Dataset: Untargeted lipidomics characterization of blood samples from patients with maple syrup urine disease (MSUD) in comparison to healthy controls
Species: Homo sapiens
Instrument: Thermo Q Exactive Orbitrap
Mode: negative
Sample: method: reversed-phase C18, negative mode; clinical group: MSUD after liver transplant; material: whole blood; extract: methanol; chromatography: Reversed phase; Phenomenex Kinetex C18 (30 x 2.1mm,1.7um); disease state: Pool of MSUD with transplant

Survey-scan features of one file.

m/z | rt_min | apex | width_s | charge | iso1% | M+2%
233.1029 | 4.43 | 1.8e4 | 12 | - | - | -
237.9503 | 4.43 | 1.8e4 | 9 | - | - | -
329.1973 | 4.43 | 1.6e4 | 2 | - | - | -
340.3304 | 4.43 | 1.4e4 | 5 | - | - | -
357.1559 | 4.43 | 1.3e4 | 5 | - | - | -
1405.9475 | 4.44 | 2.9e4 | 11 | - | - | -
381.2316 | 4.44 | 2.2e4 | 21 | - | - | -
423.4212 | 4.44 | 1.7e4 | 15 | - | - | -
341.1460 | 4.45 | 1.6e4 | 6 | - | - | -
709.5631 | 4.45 | 1.5e4 | 10 | - | - | -
287.1867 | 4.45 | 1.5e4 | 6 | - | - | -
423.1619 | 4.46 | 2.6e4 | 28 | - | - | -
429.2860 | 4.46 | 2.0e4 | 18 | - | - | -
557.3334 | 4.46 | 1.6e4 | 14 | - | - | -
767.5426 | 4.46 | 1.6e4 | 5 | - | - | -
399.2754 | 4.46 | 1.5e4 | 4 | - | - | -
428.8738 | 4.47 | 1.8e4 | 11 | - | - | -
325.3114 | 4.47 | 1.8e4 | 8 | - | - | -
495.4423 | 4.47 | 1.7e4 | 8 | - | - | -
240.9690 | 4.47 | 1.5e4 | 3 | - | - | -
738.4788 | 4.47 | 1.3e4 | 4 | - | - | -
347.1351 | 4.49 | 2.1e4 | 16 | - | - | -
275.1504 | 4.49 | 1.9e4 | 17 | - | - | -
275.1141 | 4.49 | 1.9e4 | 10 | - | - | -
363.2523 | 4.49 | 1.6e4 | 9 | - | - | -
397.1490 | 4.49 | 1.4e4 | 2 | - | - | -
158.1257 | 4.50 | 1.6e4 | 8 | - | - | -
261.1345 | 4.50 | 1.9e4 | 12 | - | - | -
339.2333 | 4.50 | 1.9e4 | 9 | - | - | -
540.2630 | 4.50 | 1.7e4 | 3 | - | - | -
338.2401 | 4.51 | 2.5e4 | 27 | - | - | -
299.0991 | 4.51 | 1.4e4 | 7 | - | - | -
659.3431 | 4.52 | 2.2e4 | 24 | - | - | -
673.3583 | 4.53 | 2.3e4 | 23 | - | - | -
409.1463 | 4.53 | 2.2e4 | 40 | - | - | -
311.1540 | 4.53 | 2.6e4 | 12 | - | - | -
169.0497 | 4.53 | 2.2e4 | 23 | - | - | -
224.0276 | 4.53 | 2.1e4 | 24 | - | - | -
189.0762 | 4.53 | 1.9e4 | 7 | - | - | -
239.2017 | 4.53 | 1.7e4 | 5 | - | - | -
325.3114 | 4.55 | 1.6e4 | 9 | - | - | -
396.1465 | 4.56 | 1.1e5 | 44 | - | - | -
290.9691 | 4.56 | 2.2e4 | 32 | - | - | -
283.1554 | 4.56 | 2.0e4 | 12 | - | - | -
847.6453 | 4.56 | 1.5e4 | 3 | - | - | -
139.0752 | 4.56 | 1.5e4 | 9 | - | - | -
172.1415 | 4.56 | 1.5e4 | 4 | - | - | -
310.1568 | 4.56 | 1.4e4 | 7 | - | - | -
195.1021 | 4.56 | 1.4e4 | 6 | - | - | -
245.0667 | 4.56 | 1.4e4 | 2 | - | - | -
229.0716 | 4.57 | 2.2e4 | 38 | - | - | -
373.1871 | 4.57 | 1.8e4 | 12 | - | - | -
313.1297 | 4.57 | 1.8e4 | 7 | - | - | -
269.1032 | 4.57 | 1.7e4 | 12 | - | - | -
191.9831 | 4.57 | 1.3e4 | 4 | - | - | -
774.5452 | 4.58 | 1.8e4 | 6 | - | - | -
357.1558 | 4.58 | 1.4e4 | 3 | - | - | -
299.2231 | 4.58 | 1.4e4 | 7 | - | - | -
329.1971 | 4.58 | 1.6e4 | 6 | - | - | -
269.1395 | 4.58 | 1.4e4 | 3 | - | - | -
201.1491 | 4.58 | 1.3e4 | 3 | - | - | -
361.2784 | 4.59 | 1.5e4 | 9 | - | - | -
704.5693 | 4.60 | 1.5e4 | 3 | - | - | -
138.0184 | 4.60 | 1.3e4 | 5 | - | - | -
410.1622 | 4.61 | 1.1e5 | 45 | - | - | -
424.1779 | 4.61 | 7.4e4 | 45 | - | - | -
567.0067 | 4.61 | 6.1e4 | 27 | - | - | -
382.1309 | 4.61 | 4.5e4 | 33 | - | - | -
371.1244 | 4.61 | 3.9e4 | 46 | - | - | -
379.1564 | 4.61 | 3.6e4 | 31 | - | - | -
633.0359 | 4.61 | 2.6e4 | 15 | - | - | -
387.2029 | 4.61 | 1.8e4 | 15 | - | - | -
599.3805 | 4.61 | 1.4e4 | 5 | - | - | -
397.2448 | 4.61 | 1.3e4 | 4 | - | - | -
343.1402 | 4.62 | 1.8e4 | 10 | - | - | -
282.1715 | 4.62 | 1.5e4 | 6 | - | - | -
211.9462 | 4.62 | 3.8e4 | 45 | - | - | -
295.2072 | 4.62 | 2.4e4 | 11 | - | - | -
397.1485 | 4.62 | 1.9e4 | 6 | - | - | -
422.2068 | 4.62 | 1.7e4 | 13 | - | - | -
129.0907 | 4.62 | 1.3e4 | 4 | - | - | -
385.1401 | 4.63 | 3.7e4 | 45 | - | - | -
384.0789 | 4.63 | 3.1e4 | 37 | - | - | -
283.2809 | 4.63 | 1.9e4 | 5 | - | - | -
298.2473 | 4.63 | 1.8e4 | 22 | - | - | -
515.3898 | 4.63 | 1.6e4 | 6 | - | - | -
239.2017 | 4.63 | 1.6e4 | 10 | - | - | -
315.1091 | 4.63 | 1.5e4 | 7 | - | - | -
270.2158 | 4.63 | 1.4e4 | 3 | - | - | -
243.8993 | 4.64 | 1.6e5 | 43 | - | - | -
369.1276 | 4.64 | 1.1e5 | 46 | 1 | 19 | -
245.8948 | 4.64 | 6.9e4 | 42 | - | - | -
394.1752 | 4.64 | 2.4e4 | 35 | - | - | -
357.1558 | 4.64 | 1.9e4 | 4 | - | - | -
261.1345 | 4.64 | 1.9e4 | 7 | - | - | -
300.1527 | 4.64 | 1.7e4 | 8 | - | - | -
161.9127 | 4.64 | 1.7e4 | 4 | - | - | -
287.1869 | 4.64 | 1.7e4 | 4 | - | - | -
435.2022 | 4.64 | 1.6e4 | 3 | - | - | -
340.3304 | 4.64 | 1.5e4 | 5 | - | - | -
367.2149 | 4.65 | 1.5e4 | 9 | - | - | -
288.9958 | 4.66 | 2.3e4 | 33 | - | - | -
679.5507 | 4.66 | 1.9e4 | 11 | - | - | -
285.1710 | 4.66 | 1.9e4 | 6 | - | - | -
847.6465 | 4.66 | 1.7e4 | 3 | - | - | -
245.0667 | 4.66 | 1.6e4 | 9 | - | - | -
271.1919 | 4.66 | 1.6e4 | 7 | - | - | -
709.4291 | 4.66 | 1.5e4 | 5 | - | - | -
148.9515 | 4.66 | 1.4e4 | 4 | - | - | -
407.1875 | 4.66 | 9.4e4 | 49 | 1 | 27 | -
227.0147 | 4.66 | 2.6e4 | 47 | - | - | -
519.1499 | 4.66 | 1.8e4 | 6 | - | - | -
139.0752 | 4.66 | 1.6e4 | 3 | - | - | -
313.1298 | 4.66 | 1.5e4 | 8 | - | - | -
418.9745 | 4.67 | 3.4e4 | 31 | - | - | -
500.9781 | 4.67 | 3.2e4 | 40 | - | - | -
355.1122 | 4.67 | 3.0e4 | 45 | - | - | -
261.0619 | 4.67 | 1.9e4 | 22 | - | - | -
303.1451 | 4.67 | 1.7e4 | 21 | - | - | -
271.1554 | 4.67 | 1.6e4 | 19 | - | - | -
845.6112 | 4.67 | 1.2e4 | 3 | - | - | -
357.0598 | 4.68 | 1.2e5 | 51 | - | - | -
393.1722 | 4.68 | 1.0e5 | 49 | - | - | -
383.1436 | 4.68 | 9.6e4 | 46 | - | - | -
421.2032 | 4.68 | 6.3e4 | 37 | - | - | -
359.0569 | 4.68 | 4.0e4 | 31 | - | - | -
399.1555 | 4.68 | 2.5e4 | 33 | - | - | -
286.9691 | 4.68 | 2.3e4 | 16 | - | - | -
519.3906 | 4.68 | 2.0e4 | 9 | - | - | -
225.0250 | 4.68 | 1.9e4 | 20 | - | - | -
341.2232 | 4.68 | 1.9e4 | 12 | - | - | -
299.1868 | 4.68 | 1.8e4 | 15 | - | - | -
233.1030 | 4.68 | 1.8e4 | 10 | - | - | -
167.8334 | 4.68 | 1.8e4 | 4 | - | - | -
269.1396 | 4.68 | 1.6e4 | 4 | - | - | -
321.0830 | 4.69 | 2.4e5 | 35 | 1 | 17 | -
381.1045 | 4.69 | 4.4e4 | 33 | - | - | -
299.0993 | 4.69 | 1.6e4 | 8 | - | - | -
237.0819 | 4.69 | 1.5e4 | 5 | - | - | -
379.0830 | 4.69 | 1.3e4 | 4 | - | - | -
377.0861 | 4.70 | 3.9e4 | 6 | - | - | -
168.0327 | 4.70 | 1.8e4 | 8 | - | - | -
404.1049 | 4.70 | 1.8e4 | 4 | - | - | -
186.8863 | 4.70 | 1.5e4 | 2 | - | - | -
146.9649 | 4.71 | 1.9e5 | 6 | - | - | -
192.9581 | 4.71 | 9.4e4 | 4 | - | - | -
210.9310 | 4.71 | 7.3e4 | 8 | - | - | -
219.9774 | 4.71 | 4.0e4 | 5 | - | - | -
341.1743 | 4.71 | 3.1e4 | 11 | - | - | -
194.9552 | 4.71 | 3.0e4 | 4 | - | - | -
401.1306 | 4.71 | 2.6e4 | 8 | - | - | -
202.9870 | 4.71 | 2.5e4 | 4 | - | - | -
247.0135 | 4.71 | 2.2e4 | 3 | - | - | -
128.0340 | 4.71 | 2.1e4 | 35 | - | - | -
195.9326 | 4.71 | 1.8e4 | 2 | - | - | -
419.2403 | 4.71 | 1.7e4 | 3 | - | - | -
192.9944 | 4.71 | 1.4e4 | 2 | - | - | -
214.9238 | 4.71 | 1.4e4 | 2 | - | - | -
274.9623 | 4.71 | 1.4e4 | 2 | - | - | -
179.9548 | 4.71 | 1.3e4 | 2 | - | - | -
363.2525 | 4.71 | 1.2e4 | 3 | - | - | -
512.3621 | 4.71 | 1.1e4 | 2 | - | - | -
155.0008 | 4.71 | 9.1e3 | 3 | - | - | -
176.9802 | 4.72 | 6.9e4 | 4 | - | - | -
220.9958 | 4.72 | 3.4e4 | 4 | - | - | -
178.9775 | 4.72 | 3.0e4 | 5 | - | - | -
157.0348 | 4.72 | 2.3e4 | 4 | - | - | -
191.9833 | 4.72 | 2.2e4 | 3 | - | - | -
403.0862 | 4.72 | 2.0e4 | 5 | - | - | -
237.9504 | 4.72 | 2.0e4 | 12 | - | - | -
237.9925 | 4.72 | 1.6e4 | 3 | - | - | -
171.0142 | 4.72 | 1.4e4 | 3 | - | - | -
356.9654 | 4.72 | 1.4e4 | 2 | - | - | -
204.9649 | 4.72 | 1.4e4 | 4 | - | - | -
215.0326 | 4.72 | 1.4e4 | 3 | - | - | -
392.9657 | 4.72 | 1.2e4 | 2 | - | - | -
299.0067 | 4.73 | 1.0e5 | 3 | - | - | -
341.1094 | 4.73 | 8.8e4 | 6 | - | - | -
317.9763 | 4.73 | 3.3e4 | 3 | - | - | -
211.0584 | 4.73 | 2.7e4 | 6 | - | - | -
271.9409 | 4.73 | 2.3e4 | 3 | - | - | -
240.9690 | 4.73 | 2.3e4 | 11 | - | - | -
187.0094 | 4.73 | 2.3e4 | 4 | - | - | -
203.9996 | 4.73 | 2.1e4 | 17 | - | - | -
359.0155 | 4.73 | 2.1e4 | 2 | - | - | -
463.0128 | 4.73 | 2.0e4 | 3 | - | - | -
376.9881 | 4.73 | 1.9e4 | 3 | - | - | -
489.1909 | 4.73 | 1.5e4 | 3 | - | - | -
399.9796 | 4.73 | 1.5e4 | 3 | - | - | -
190.9855 | 4.73 | 1.4e4 | 2 | - | - | -
343.0376 | 4.73 | 1.3e4 | 2 | - | - | -
359.1717 | 4.73 | 1.1e4 | 5 | - | - | -
174.9538 | 4.73 | 1.1e4 | 2 | - | - | -
209.0793 | 4.73 | 1.1e4 | 2 | - | - | -
283.0290 | 4.73 | 1.4e5 | 3 | 1 | 18 | 14
316.9794 | 4.73 | 1.0e5 | 3 | - | - | -
236.9922 | 4.73 | 9.8e4 | 4 | - | - | -
398.9825 | 4.73 | 7.1e4 | 3 | - | - | -
238.9689 | 4.73 | 6.6e4 | 5 | - | - | -
365.0323 | 4.73 | 5.3e4 | 3 | - | - | -
381.0099 | 4.73 | 4.8e4 | 3 | - | - | -
318.9747 | 4.73 | 4.1e4 | 3 | - | - | -
280.9788 | 4.73 | 3.0e4 | 3 | - | - | -
362.9822 | 4.73 | 2.7e4 | 6 | - | - | -
174.0012 | 4.73 | 2.7e4 | 3 | - | - | -
400.9779 | 4.73 | 2.3e4 | 3 | - | - | -
447.0357 | 4.73 | 2.0e4 | 2 | - | - | -
400.9986 | 4.73 | 1.9e4 | 2 | - | - | -
475.1751 | 4.73 | 1.8e4 | 3 | - | - | -
258.9845 | 4.73 | 1.8e4 | 2 | - | - | -
238.9891 | 4.73 | 1.5e4 | 2 | - | - | -
253.1070 | 4.73 | 1.4e4 | 6 | - | - | -
444.9853 | 4.73 | 1.3e4 | 3 | - | - | -
143.9904 | 4.74 | 7.5e4 | 4 | - | - | -
171.0267 | 4.74 | 7.0e4 | 4 | - | - | -
480.9859 | 4.74 | 3.0e4 | 3 | - | - | -
127.0001 | 4.74 | 3.0e4 | 3 | - | - | -
172.9572 | 4.74 | 3.0e4 | 4 | - | - | -
320.9720 | 4.74 | 2.1e4 | 2 | - | - | -
154.9464 | 4.74 | 2.0e4 | 3 | - | - | -
407.0203 | 4.74 | 2.0e4 | 2 | - | - | -
215.0048 | 4.74 | 1.9e4 | 3 | - | - | -
291.0079 | 4.74 | 1.7e4 | 2 | - | - | -
427.0192 | 4.74 | 1.6e4 | 3 | - | - | -
318.9954 | 4.74 | 1.5e4 | 2 | - | - | -
144.0267 | 4.74 | 1.4e4 | 2 | - | - | -
378.9567 | 4.74 | 1.4e4 | 3 | - | - | -
299.0439 | 4.74 | 1.4e4 | 5 | - | - | -
305.0236 | 4.75 | 2.4e5 | 4 | 1 | 10 | -
329.2886 | 4.75 | 2.0e5 | 11 | 1 | 20 | -
387.0269 | 4.75 | 1.8e5 | 5 | 1 | 11 | -
282.9486 | 4.75 | 7.1e4 | 2 | - | - | -
305.0600 | 4.75 | 5.4e4 | 3 | - | - | -
137.0264 | 4.75 | 5.3e4 | 4 | - | - | -
345.0163 | 4.75 | 4.9e4 | 3 | - | - | -
238.8917 | 4.75 | 4.3e4 | 3 | - | - | -
348.0013 | 4.75 | 3.8e4 | 5 | - | - | -
325.0172 | 4.75 | 3.5e4 | 3 | - | - | -
263.0130 | 4.75 | 3.4e4 | 3 | - | - | -
260.8740 | 4.75 | 2.7e4 | 2 | - | - | -
178.9625 | 4.75 | 2.4e4 | 2 | - | - | -
161.0097 | 4.75 | 2.2e4 | 2 | - | - | -
298.9228 | 4.75 | 2.1e4 | 2 | - | - | -
306.0770 | 4.75 | 2.0e4 | 3 | - | - | -
176.9833 | 4.75 | 2.0e4 | 3 | - | - | -
238.9945 | 4.75 | 2.0e4 | 3 | - | - | -
364.9515 | 4.75 | 1.8e4 | 3 | - | - | -
196.9938 | 4.75 | 1.5e4 | 2 | - | - | -
728.5611 | 4.75 | 1.1e4 | 6 | - | - | -
157.9933 | 4.75 | 1.1e4 | 9 | - | - | -
159.9747 | 4.76 | 1.2e5 | 11 | 1 | 11 | -
161.0994 | 4.76 | 6.3e4 | 5 | - | - | -
965.5171 | 4.76 | 2.9e4 | 6 | - | - | -
347.0036 | 4.76 | 2.3e4 | 8 | - | - | -
742.5403 | 4.76 | 2.1e4 | 8 | - | - | -
189.0763 | 4.76 | 1.8e4 | 12 | - | - | -
774.5455 | 4.76 | 1.6e4 | 4 | - | - | -
275.1141 | 4.76 | 1.5e4 | 13 | - | - | -
142.9430 | 4.76 | 1.3e4 | 4 | - | - | -
967.5301 | 4.76 | 1.2e4 | 6 | - | - | -
261.1346 | 4.76 | 9.8e3 | 4 | - | - | -
275.1505 | 4.76 | 9.3e3 | 3 | - | - | -
289.0932 | 4.76 | 8.3e3 | 3 | - | - | -
203.0920 | 4.77 | 5.4e4 | 7 | - | - | -
156.9801 | 4.77 | 5.3e4 | 10 | - | - | -
161.0810 | 4.77 | 1.7e4 | 12 | - | - | -
700.5293 | 4.77 | 1.1e4 | 5 | - | - | -
199.0607 | 4.77 | 1.1e4 | 3 | - | - | -
231.1238 | 4.77 | 9.7e3 | 3 | - | - | -
271.1920 | 4.77 | 9.2e3 | 4 | - | - | -
299.1141 | 4.77 | 9.1e3 | 3 | - | - | -
846.6210 | 4.77 | 8.4e3 | 3 | - | - | -
174.9332 | 4.77 | 3.1e4 | 6 | - | - | -
219.0871 | 4.77 | 2.3e4 | 36 | - | - | -
203.0557 | 4.77 | 2.1e4 | 10 | - | - | -
247.0825 | 4.77 | 1.8e4 | 6 | - | - | -
217.0713 | 4.77 | 1.8e4 | 15 | - | - | -
1365.7411 | 4.77 | 1.4e4 | 2 | - | - | -
189.0398 | 4.77 | 1.0e4 | 5 | - | - | -
219.0508 | 4.77 | 9.2e3 | 13 | - | - | -
469.2460 | 4.77 | 8.3e3 | 4 | - | - | -
165.0185 | 4.78 | 5.3e4 | 5 | - | - | -
198.8966 | 4.78 | 4.1e4 | 4 | - | - | -
131.0338 | 4.78 | 3.3e4 | 12 | - | - | -
196.9009 | 4.78 | 3.1e4 | 6 | - | - | -
483.7641 | 4.78 | 2.7e4 | 3 | - | - | -
139.0220 | 4.78 | 1.8e4 | 4 | - | - | -
738.5090 | 4.78 | 1.8e4 | 4 | - | - | -
778.5766 | 4.78 | 1.7e4 | 7 | - | - | -
1365.9424 | 4.78 | 1.4e4 | 3 | - | - | -
496.2703 | 4.78 | 1.4e4 | 3 | - | - | -
205.0714 | 4.78 | 1.3e4 | 5 | - | - | -
225.1493 | 4.78 | 1.0e4 | 13 | - | - | -
745.5590 | 4.78 | 9.5e3 | 4 | - | - | -
191.0554 | 4.78 | 9.1e3 | 10 | - | - | -
315.2543 | 4.78 | 8.6e3 | 6 | - | - | -
482.2550 | 4.79 | 1.2e5 | 5 | 2 | 55 | -
276.8748 | 4.79 | 3.1e4 | 4 | - | - | -
471.2624 | 4.79 | 2.9e4 | 3 | 1 | 41 | -
175.0604 | 4.79 | 1.4e4 | 12 | - | - | -
767.5435 | 4.79 | 1.4e4 | 7 | - | - | -
456.2394 | 4.79 | 1.4e4 | 5 | - | - | -
1138.2850 | 4.79 | 1.3e4 | 2 | - | - | -
1366.1424 | 4.79 | 1.2e4 | 2 | - | - | -
714.5091 | 4.79 | 8.9e3 | 2 | - | - | -
283.2804 | 4.79 | 7.8e3 | 7 | - | - | -
255.2469 | 4.80 | 1.8e4 | 5 | - | - | -
200.8923 | 4.80 | 1.7e4 | 3 | - | - | -
966.5211 | 4.80 | 1.6e4 | 4 | - | - | -
495.2627 | 4.80 | 1.4e4 | 4 | - | - | -
740.5240 | 4.80 | 1.3e4 | 6 | - | - | -
380.2577 | 4.80 | 1.2e4 | 6 | - | - | -
180.0659 | 4.80 | 6.7e3 | 3 | - | - | -
522.2381 | 4.80 | 2.7e4 | 5 | 2 | 48 | -
717.5282 | 4.80 | 1.6e4 | 5 | - | - | -
764.5242 | 4.80 | 1.4e4 | 5 | - | - | -
457.2468 | 4.80 | 1.4e4 | 3 | - | - | -
248.0802 | 4.80 | 1.1e4 | 5 | - | - | -
220.0831 | 4.80 | 8.3e3 | 8 | - | - | -
470.2548 | 4.81 | 2.7e4 | 5 | 2 | 50 | -
329.0210 | 4.81 | 1.6e4 | 9 | - | - | -
1395.8724 | 4.81 | 1.4e4 | 4 | 1 | 54 | 108
481.2471 | 4.81 | 1.1e4 | 5 | - | - | -
722.5141 | 4.81 | 1.0e4 | 7 | - | - | -
262.9919 | 4.81 | 9.9e3 | 10 | - | - | -
671.4668 | 4.81 | 9.2e3 | 10 | - | - | -
701.5120 | 4.81 | 8.8e3 | 5 | - | - | -
368.9199 | 4.81 | 7.6e3 | 10 | - | - | -
158.0894 | 4.81 | 7.5e3 | 11 | - | - | -
824.5451 | 4.81 | 6.5e3 | 4 | - | - | -
328.9848 | 4.82 | 2.9e4 | 12 | - | - | -
378.2418 | 4.82 | 1.5e4 | 8 | - | - | -
790.5528 | 4.82 | 1.4e4 | 5 | - | - | -
272.2315 | 4.82 | 7.4e3 | 6 | - | - | -
474.2219 | 4.82 | 7.4e3 | 2 | - | - | -
201.9275 | 4.82 | 6.7e3 | 12 | - | - | -
814.5551 | 4.82 | 6.3e3 | 4 | - | - | -
673.4824 | 4.82 | 1.6e4 | 9 | - | - | -
885.5510 | 4.82 | 1.4e4 | 6 | - | - | -
813.9781 | 4.82 | 8.5e3 | 5 | - | - | -
365.3429 | 4.82 | 6.1e3 | 3 | - | - | -
810.5302 | 4.83 | 2.5e5 | 6 | 1 | 52 | 24
838.5605 | 4.83 | 4.6e4 | 6 | 1 | 44 | -
762.5329 | 4.83 | 1.6e4 | 6 | - | - | -
141.0208 | 4.83 | 1.3e4 | 8 | - | - | -
699.4975 | 4.83 | 9.7e3 | 5 | - | - | -
142.0555 | 4.83 | 5.8e3 | 5 | - | - | -
788.5462 | 4.84 | 8.4e4 | 6 | 1 | 47 | -
834.5303 | 4.84 | 8.2e4 | 6 | 1 | 45 | -
836.5450 | 4.84 | 6.2e4 | 7 | 1 | 53 | -
786.5307 | 4.84 | 2.9e4 | 6 | 1 | 43 | -
808.5145 | 4.84 | 2.3e4 | 6 | 1 | 48 | -
832.5126 | 4.84 | 1.5e4 | 8 | 1 | 71 | -
760.5142 | 4.84 | 8.8e3 | 5 | - | - | -
201.8586 | 4.84 | 8.6e3 | 11 | - | - | -
279.2172 | 4.84 | 6.6e3 | 4 | - | - | -
434.9489 | 4.85 | 1.1e4 | 6 | - | - | -
241.0565 | 4.85 | 8.6e3 | 12 | - | - | -
255.2151 | 4.85 | 8.4e3 | 11 | - | - | -
411.0242 | 4.85 | 1.1e4 | 7 | - | - | -
251.2018 | 4.85 | 9.5e3 | 7 | - | - | -
352.9824 | 4.85 | 8.8e3 | 9 | - | - | -
270.9791 | 4.85 | 6.1e3 | 8 | - | - | -
309.2802 | 4.86 | 1.8e4 | 12 | - | - | -
144.0736 | 4.86 | 6.1e3 | 9 | - | - | -
174.0552 | 4.86 | 5.8e3 | 4 | - | - | -
180.9227 | 4.86 | 4.6e3 | 2 | - | - | -
247.0541 | 4.87 | 8.6e3 | 11 | - | - | -
180.0659 | 4.87 | 6.1e3 | 6 | - | - | -
184.0608 | 4.87 | 6.1e3 | 8 | - | - | -
298.9320 | 4.87 | 7.3e3 | 4 | - | - | -
348.0436 | 4.87 | 6.0e3 | 4 | - | - | -
141.0212 | 4.88 | 1.0e4 | 5 | - | - | -
744.1410 | 4.88 | 9.2e3 | 12 | - | - | -
305.2400 | 4.89 | 7.3e3 | 11 | - | - | -
200.9541 | 4.89 | 4.9e3 | 8 | - | - | -
237.1497 | 4.90 | 4.7e3 | 3 | - | - | -
283.1918 | 4.90 | 6.7e3 | 4 | - | - | -
439.3073 | 4.90 | 4.7e3 | 4 | - | - | -
319.2284 | 4.91 | 6.7e3 | 8 | - | - | -
153.0296 | 4.91 | 4.5e3 | 6 | - | - | -
142.0861 | 4.92 | 4.3e3 | 3 | - | - | -
360.9711 | 4.92 | 7.7e3 | 8 | - | - | -
181.0612 | 4.92 | 5.8e3 | 3 | - | - | -
205.0066 | 4.93 | 6.1e3 | 7 | - | - | -
141.0213 | 4.94 | 7.7e3 | 3 | - | - | -
310.8780 | 4.94 | 5.1e3 | 2 | - | - | -
331.1766 | 4.94 | 4.9e3 | 2 | - | - | -
329.1610 | 4.94 | 4.6e3 | 3 | - | - | -
162.0187 | 4.94 | 7.4e3 | 2 | - | - | -
139.0389 | 4.94 | 5.8e3 | 2 | - | - | -
251.2017 | 4.95 | 5.6e3 | 2 | - | - | -
259.1555 | 4.95 | 5.2e3 | 4 | - | - | -
260.9760 | 4.95 | 5.0e3 | 5 | - | - | -
150.0662 | 4.96 | 4.4e4 | 4 | - | - | -
